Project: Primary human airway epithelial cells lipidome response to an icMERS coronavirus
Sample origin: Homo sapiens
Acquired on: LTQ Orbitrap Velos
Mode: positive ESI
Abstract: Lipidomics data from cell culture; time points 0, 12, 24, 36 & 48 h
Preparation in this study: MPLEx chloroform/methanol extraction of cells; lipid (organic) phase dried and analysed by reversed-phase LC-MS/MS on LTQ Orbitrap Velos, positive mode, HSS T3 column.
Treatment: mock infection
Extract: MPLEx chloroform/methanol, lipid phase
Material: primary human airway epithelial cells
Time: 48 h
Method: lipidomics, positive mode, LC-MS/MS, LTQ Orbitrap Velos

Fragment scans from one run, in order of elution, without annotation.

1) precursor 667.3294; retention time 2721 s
strong (>30%): 649.5325
medium (5-30%): 311.2989 337.3963 383.1649 531.4773 542.5431 543.5629 552.9637 569.5190 582.2042 609.4534 610.4139 611.6124 621.5309 631.4784 632.5388 648.8923 650.5089

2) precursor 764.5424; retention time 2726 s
strong (>30%): 579.6459 623.5956 679.7947 705.5422 746.7327 747.5637
medium (5-30%): 184.1303 186.2122 477.4741 481.4674 577.6270 578.6182 605.6755 678.7639 690.7740 704.0099 706.8124 729.5969

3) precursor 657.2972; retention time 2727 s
strong (>30%): 622.2646 640.1448
weak (<5%): 526.6774 537.6315 572.2937 583.3923 597.5554 599.7075 601.4764 620.8707 638.5441

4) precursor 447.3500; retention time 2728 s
strong (>30%): 141.1070 289.0956 391.2607 429.4510 430.4286 431.1711
medium (5-30%): 132.1090 307.2356 312.2750 335.2151 389.4616 419.4846 438.9400
weak (<5%): 223.2402 387.3839 392.0905 403.4101 411.4205

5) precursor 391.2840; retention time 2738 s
strong (>30%): 113.1051 149.0057 279.1269
medium (5-30%): 71.0641 167.0106 261.0219 373.3535
weak (<5%): 251.1068 335.3488

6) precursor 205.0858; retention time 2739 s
strong (>30%): 106.8440 121.1011 132.8718 135.1167 149.1329 163.1117 177.0895 187.1117 188.9364

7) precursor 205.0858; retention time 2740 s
strong (>30%): 135.1561 149.0637 187.1573
medium (5-30%): 81.0939 123.0608 146.9968 164.1006 177.0898
weak (<5%): 57.0696 101.1367 107.1363 113.0824 115.0082 145.0679 188.1950

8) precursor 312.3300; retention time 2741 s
strong (>30%): 220.2284 294.2923
medium (5-30%): 81.0896 118.0377 123.0496 137.1807 157.1329 163.1492 177.1841 200.1867 202.1234 205.0469 207.2016 219.2070 234.1395 252.2980 255.1678 268.0175

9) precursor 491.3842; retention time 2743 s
strong (>30%): 473.4424
medium (5-30%): 123.1036 349.3023 373.3297 403.1585 417.4521 431.4738 435.3846 445.4571 455.5022 472.7892 474.3454 483.0522
weak (<5%): 221.1855 372.2386 405.7388 407.3400 459.4871

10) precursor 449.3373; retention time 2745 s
strong (>30%): 431.3884
medium (5-30%): 109.0469 123.1355 137.1266 151.1201 289.2773 329.2557 389.3090 391.4820 393.3685 421.3870 432.2761 433.2245
weak (<5%): 149.1453 243.2836 291.2445 319.3139 403.2985

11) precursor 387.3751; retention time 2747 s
strong (>30%): 387.3744
weak (<5%): 120.0807 135.0800 149.0594 173.0957 201.1270 219.1375

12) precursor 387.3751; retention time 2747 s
strong (>30%): 217.1345 267.3036 331.1910 369.3965
medium (5-30%): 105.1177 120.1032 135.0623 149.0653 201.1828 233.1835 243.2190 255.1573 261.2313 327.2919 345.2318 351.1086 368.6606 370.4071

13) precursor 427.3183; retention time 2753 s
strong (>30%): 217.0703 269.1011 307.2388
medium (5-30%): 128.9611 142.9428 185.0864 287.1635 315.2057 367.3464 409.3564 410.3671
weak (<5%): 111.0035 189.2163 203.2347 270.1012 297.3117 371.3505 395.3221

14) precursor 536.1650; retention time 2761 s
strong (>30%): 149.0448 281.0509 299.0615 415.0363
medium (5-30%): 167.0553 221.0843 223.0634 239.0947 341.0174 344.9763 359.0283
weak (<5%): 147.0655 225.0428 326.9659 355.0702 503.1071

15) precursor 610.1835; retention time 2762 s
strong (>30%): 149.0447 221.0842 239.0946 285.0092 299.0612 355.0696
medium (5-30%): 167.0553 225.0428 266.9987 281.0508 344.9762 400.9842 415.0365 418.9947
weak (<5%): 268.9782 326.9651 339.0401 359.0294

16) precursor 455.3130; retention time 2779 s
strong (>30%): 455.3177
medium (5-30%): 315.2133 437.3571 438.3728
weak (<5%): 175.0505 217.1508 239.1239 267.2436 325.3204 329.2299 353.3843 371.1171 381.2919 395.2797 397.2518 399.1308 413.3831 419.4641

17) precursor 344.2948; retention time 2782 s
strong (>30%): 254.3082 344.2927
medium (5-30%): 326.3996 327.2019 329.1892
weak (<5%): 238.2310 241.8535 284.2307 309.2800

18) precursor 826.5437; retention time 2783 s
strong (>30%): 184.0728 207.9978
medium (5-30%): 120.9651 133.1482 188.1697 223.9723 225.8546 247.2515 437.2952 481.6872 561.7548 741.5446 783.0142

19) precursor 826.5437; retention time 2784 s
strong (>30%): 641.6178 767.6586 808.6410 809.6110
medium (5-30%): 565.3220 643.7657 646.5172 676.1841 685.8544 711.8707 725.6423 731.6727 739.6118 741.6141 742.4331 766.7449 768.6526 790.5863

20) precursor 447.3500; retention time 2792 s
strong (>30%): 141.0364 289.1890 307.1838 389.4702 429.3976 430.9320
medium (5-30%): 85.0550 99.0469 132.0839 133.1438 148.9504 167.0534 233.2029 312.2629 387.3549 388.4198 391.4666 406.2466

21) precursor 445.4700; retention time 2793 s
strong (>30%): 132.1381 314.3411 387.3744

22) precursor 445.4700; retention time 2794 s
strong (>30%): 132.1159 314.3927 387.4465
medium (5-30%): 429.1556
weak (<5%): 307.2499 388.3637 403.3484 427.4135

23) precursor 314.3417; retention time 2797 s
strong (>30%): 296.3568
weak (<5%): 268.2796 297.2304

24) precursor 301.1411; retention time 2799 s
strong (>30%): 301.1407
medium (5-30%): 282.3148
weak (<5%): 174.1547 199.8648 211.1640 237.7719 240.2318 245.0782 283.3197 294.1899

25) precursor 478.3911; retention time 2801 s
strong (>30%): 433.4058 460.2612 461.3210
medium (5-30%): 252.2430 350.4268 393.4525 403.7772 417.3614 418.3823 419.4495 420.4640 422.3896 432.4286 434.4983 442.4879 443.4326 469.7187
weak (<5%): 159.0737

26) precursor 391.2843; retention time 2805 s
strong (>30%): 113.0771 148.9662 279.1028
medium (5-30%): 71.1004 167.0018 261.0953 373.3129
weak (<5%): 251.0869 279.8097

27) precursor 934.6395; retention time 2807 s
strong (>30%): 693.3214 749.4572
medium (5-30%): 527.3939 637.3624 675.4906 731.4651 748.8153 750.1173 787.5352 805.3671 843.6342 899.7052
weak (<5%): 583.4937 639.6155 747.7677 847.7274 860.6976 861.6404

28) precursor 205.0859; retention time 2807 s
strong (>30%): 121.1019 126.9232 135.1168 142.9732 144.8912 149.0611 149.1321 159.1170 161.1601 162.9286 203.0852

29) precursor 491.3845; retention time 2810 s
strong (>30%): 431.4748 473.4711
medium (5-30%): 151.1848 225.1422 387.1587 417.4499 433.5084 434.8425 445.4047 449.4973 455.4093 456.3302 474.4020 483.0826
weak (<5%): 359.3166 403.2945 407.2698 447.2347

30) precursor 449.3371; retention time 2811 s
strong (>30%): 431.4547
medium (5-30%): 109.1353 123.1534 151.0878 291.2810 308.2069 329.3167 391.4480 393.3987 413.4237 432.9416
weak (<5%): 193.1655 307.3289 309.2364 351.3301 389.3337 403.3770 405.4055
